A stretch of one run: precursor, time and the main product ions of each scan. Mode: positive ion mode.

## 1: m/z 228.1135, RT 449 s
Very strong (above 50% of base peak)	98.103 202.132

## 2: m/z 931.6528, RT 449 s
Very strong (above 50% of base peak)	477.336
Strong (20-50%)	478.333 518.355 928.588 438.316 556.325 481.338 125.130 147.117
Medium (5-20%)	928.557 307.238 803.369 873.387 295.882 597.477 228.130 278.238 792.596 215.196 375.326 361.271 490.295 891.285 927.021 477.442 630.359 493.304 929.613 288.154 376.194 495.354 520.716 479.340 566.247 813.491 890.297

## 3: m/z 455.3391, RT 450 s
Very strong (above 50% of base peak)	218.135 215.180 203.177 79.053 110.112
Strong (20-50%)	413.214 439.298 191.183 228.118 312.915 162.906 438.348 121.097 147.115 291.122 331.194 435.288 437.342 261.191 133.100 258.159 205.180 443.901 177.164 375.878 453.402 212.196 409.346
Medium (5-20%)	149.010 201.162 270.223 330.243 95.082

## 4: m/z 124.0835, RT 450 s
Very strong (above 50% of base peak)	124.087
Medium (5-20%)	124.037 123.894

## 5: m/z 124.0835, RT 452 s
Very strong (above 50% of base peak)	124.087
Medium (5-20%)	106.062 115.966

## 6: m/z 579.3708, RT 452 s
Very strong (above 50% of base peak)	324.339 153.085 577.389 248.120 281.198 259.226 216.215 225.015 357.179 577.364 228.116 538.079 344.760 377.227 535.259 269.823 293.192 325.328 280.114 453.247
Strong (20-50%)	215.197 438.933 576.838 268.030 163.902 213.107 577.261 361.182 472.375 503.366 324.295 426.227 148.054 301.218 463.315

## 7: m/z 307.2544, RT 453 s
Very strong (above 50% of base peak)	271.241 179.141 137.132 121.101 195.140 251.201 80.900
Strong (20-50%)	261.255 215.178 109.093 233.189 305.238 112.123 139.111 289.253 111.081 161.127 95.082 151.167 201.156 305.184 262.263 252.213 187.147 197.155 237.108 290.245 125.094 165.130 165.165 259.240 290.183 153.168 159.118 205.149 113.063

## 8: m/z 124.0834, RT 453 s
Very strong (above 50% of base peak)	124.087
Medium (5-20%)	123.117 124.108 124.033

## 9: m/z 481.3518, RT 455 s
Very strong (above 50% of base peak)	261.123 360.196 479.349 439.358 101.057 354.188 87.043 205.193 197.153 177.162 441.379 217.194 442.383 441.233 479.299 157.083 224.127 423.277 302.140 426.150 462.388
Strong (20-50%)	359.133 422.228 445.240 209.049 459.199
Medium (5-20%)	367.693

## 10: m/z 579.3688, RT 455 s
Very strong (above 50% of base peak)	576.380 577.365 577.405 274.133 161.127 277.067 185.187 122.020 235.157 285.292 293.143 203.168 271.149 287.213 229.217 506.261
Strong (20-50%)	459.322 387.260 517.026 414.817 498.302 156.076
Medium (5-20%)	273.129

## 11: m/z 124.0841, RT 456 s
Very strong (above 50% of base peak)	124.087
Medium (5-20%)	83.084 81.071
Weak (below 5%)	115.974

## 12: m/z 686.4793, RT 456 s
Very strong (above 50% of base peak)	228.123 229.125
Strong (20-50%)	683.964 684.353 683.422 353.290 101.099 177.107 654.055 606.394 175.133 671.457 253.198 628.399 383.296 514.544 682.852 431.264 390.131 333.010 545.438 683.531 131.124 684.438 414.301 636.905
Medium (5-20%)	377.279 381.207 284.052 317.214 349.267 632.953 535.411 669.534 315.281 377.195

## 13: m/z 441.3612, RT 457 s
Very strong (above 50% of base peak)	425.375 188.130 205.196 287.206 439.343 163.146 121.099 147.100 219.210 192.182 218.204 144.109
Strong (20-50%)	135.113 148.119 217.198 228.125 245.231 195.133 263.208 237.188 191.179 93.071 353.271 301.217 163.111 183.115 149.128 153.087 345.311 165.977 193.155 397.376 252.207 340.320 382.292 421.846

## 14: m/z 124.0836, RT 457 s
Very strong (above 50% of base peak)	124.087
Medium (5-20%)	117.968

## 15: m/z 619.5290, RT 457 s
Very strong (above 50% of base peak)	601.536 373.315
Strong (20-50%)	257.221 602.566 617.426 125.079 271.239 85.102 352.254 397.203 438.377 220.037 503.422 131.053 221.147 337.322 437.309 324.988 171.086
Medium (5-20%)	413.978 520.273 528.363 495.518 444.250 449.193 565.390 145.117 558.021 541.007 254.153 386.146 411.972 391.277 538.498 285.948 575.384

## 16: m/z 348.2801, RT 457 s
Very strong (above 50% of base peak)	307.263
Strong (20-50%)	308.268
Medium (5-20%)	95.083 289.250 271.241 233.185 233.221 223.177 261.256 109.104 306.281 153.127 217.194 177.165 303.840 228.122 246.888 107.086 225.051 184.884 346.291
Weak (below 5%)	288.167

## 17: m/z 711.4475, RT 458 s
Very strong (above 50% of base peak)	708.455 395.271 251.191 707.454 708.504 648.461
Strong (20-50%)	253.181 341.146 663.035 273.240 187.156 436.297 649.360 707.515 163.073 384.780 707.961 117.092 693.431 628.317 337.104 389.150 523.344 574.322 593.353 278.809 669.380 593.498 634.391 627.087 191.155 213.086 407.232 465.354 521.353 355.075

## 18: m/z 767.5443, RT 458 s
Very strong (above 50% of base peak)	395.274
Strong (20-50%)	764.554 765.502
Medium (5-20%)	763.494 147.046 396.274 235.152 612.406 129.083 736.004 337.228 396.334 430.099 692.144 763.552 308.198 489.048 205.198 547.363 315.265 249.144 309.239 451.170 519.296 228.124 457.358 764.504 764.879 395.185 329.186 339.087 761.608 750.063 571.316 765.192
Weak (below 5%)	436.299

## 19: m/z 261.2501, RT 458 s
Very strong (above 50% of base peak)	205.195 149.133 109.101
Strong (20-50%)	165.161 151.147 152.149 123.114 137.135 177.161 95.082
Medium (5-20%)	179.183 163.153 150.136 191.184 135.114 81.068 110.104 166.179 97.106 138.140 205.227 121.100 241.020 239.125 180.180 111.113 109.119 115.097

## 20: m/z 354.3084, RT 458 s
Very strong (above 50% of base peak)	331.303
Strong (20-50%)	332.311
Medium (5-20%)	313.291 314.301 295.287 332.339 197.132 344.256 349.324 159.076 315.286 168.031 113.076 85.098 313.261 331.226 99.060 127.097 268.073 115.061 333.285
Weak (below 5%)	352.350 331.939 337.310 267.245 336.089

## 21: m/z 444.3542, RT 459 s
Very strong (above 50% of base peak)	188.128
Strong (20-50%)	425.373
Medium (5-20%)	426.378 191.180 109.101 267.063 243.055 164.150 363.180 442.372 442.336 409.365 189.132 402.181
Weak (below 5%)	221.072 163.145 206.136 422.227 223.030 133.103 190.132 148.109 207.041 270.078 358.203 207.155 250.186 133.089 239.033 271.244 384.329 345.199 441.381 218.158 400.215 188.911

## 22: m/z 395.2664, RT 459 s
Very strong (above 50% of base peak)	353.297 349.255 354.194 372.211 336.146 167.074 356.265 220.147 332.171 284.334 203.014 271.098 175.042 312.163 180.049 313.159 329.176 213.130
Strong (20-50%)	174.987 245.089 351.181 359.296 167.039 186.989 361.303 184.976 183.067
Medium (5-20%)	239.234 156.978 281.084 184.856

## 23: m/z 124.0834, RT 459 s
Very strong (above 50% of base peak)	124.087
Medium (5-20%)	124.035 123.088 123.965

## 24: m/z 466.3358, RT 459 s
Very strong (above 50% of base peak)	423.206 98.987 165.123 183.062 322.856 450.344 357.076 385.293 141.127
Strong (20-50%)	349.253 446.360 310.280 116.072 463.308 300.063 449.393 444.825 248.895 427.350
Medium (5-20%)	444.241 273.237

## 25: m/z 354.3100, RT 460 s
Very strong (above 50% of base peak)	331.301
Strong (20-50%)	313.292 332.300
Medium (5-20%)	314.294 85.053 97.103 140.090 144.088 296.286 185.132 113.082 95.081 79.023 100.068 330.163 99.065 117.075 147.086 121.101 94.035 113.133 141.109 103.077 331.258 188.038 247.208 254.868 303.275 101.041 349.304 82.942 352.083 250.255 332.224 351.285 239.215

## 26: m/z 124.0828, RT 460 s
Very strong (above 50% of base peak)	115.964

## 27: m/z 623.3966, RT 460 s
Very strong (above 50% of base peak)	620.553 317.163 287.151 185.190 393.967 192.132 403.281 394.958 140.071 294.697 357.301 620.723
Strong (20-50%)	313.288 324.199 273.232 540.012 235.151 593.416 400.929 601.327 273.221 384.329 621.061 620.423 228.122 422.752 455.971 621.377 381.130 273.136 540.150 331.935 177.109 351.961 303.845 329.826

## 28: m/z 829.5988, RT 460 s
Very strong (above 50% of base peak)	173.155 231.196
Strong (20-50%)	115.111 289.239
Medium (5-20%)	117.088 175.137 347.281 233.174 116.114 348.283 232.201 405.321 406.319 349.258 249.208 75.041
Weak (below 5%)	291.232 173.201 565.908 133.087 465.362 715.503 261.136 463.354 159.132 232.236 350.341 809.309 749.542 465.418 807.414 439.826 483.346 176.134 367.276 757.168

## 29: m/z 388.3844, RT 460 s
Very strong (above 50% of base peak)	91.056 92.069
Strong (20-50%)	270.125 342.756 211.094 193.047 224.067 256.112 355.267 177.109 368.388 386.404
Medium (5-20%)	295.194 297.343 296.319

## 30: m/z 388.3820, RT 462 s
Very strong (above 50% of base peak)	296.332
Strong (20-50%)	199.114 91.057 202.079 364.759 355.762 283.261 297.337 244.177 80.946 329.281 347.233 179.178 220.981 296.850 382.224
Medium (5-20%)	225.104 386.393 386.281

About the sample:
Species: Homo sapiens
Acquired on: maXis
Study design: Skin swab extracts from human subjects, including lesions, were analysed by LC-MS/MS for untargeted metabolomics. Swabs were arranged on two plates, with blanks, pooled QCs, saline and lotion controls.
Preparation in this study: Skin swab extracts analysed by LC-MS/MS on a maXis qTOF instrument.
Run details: material: skin swab extract
Data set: skin swabs
Keywords: skin swabs, lesions
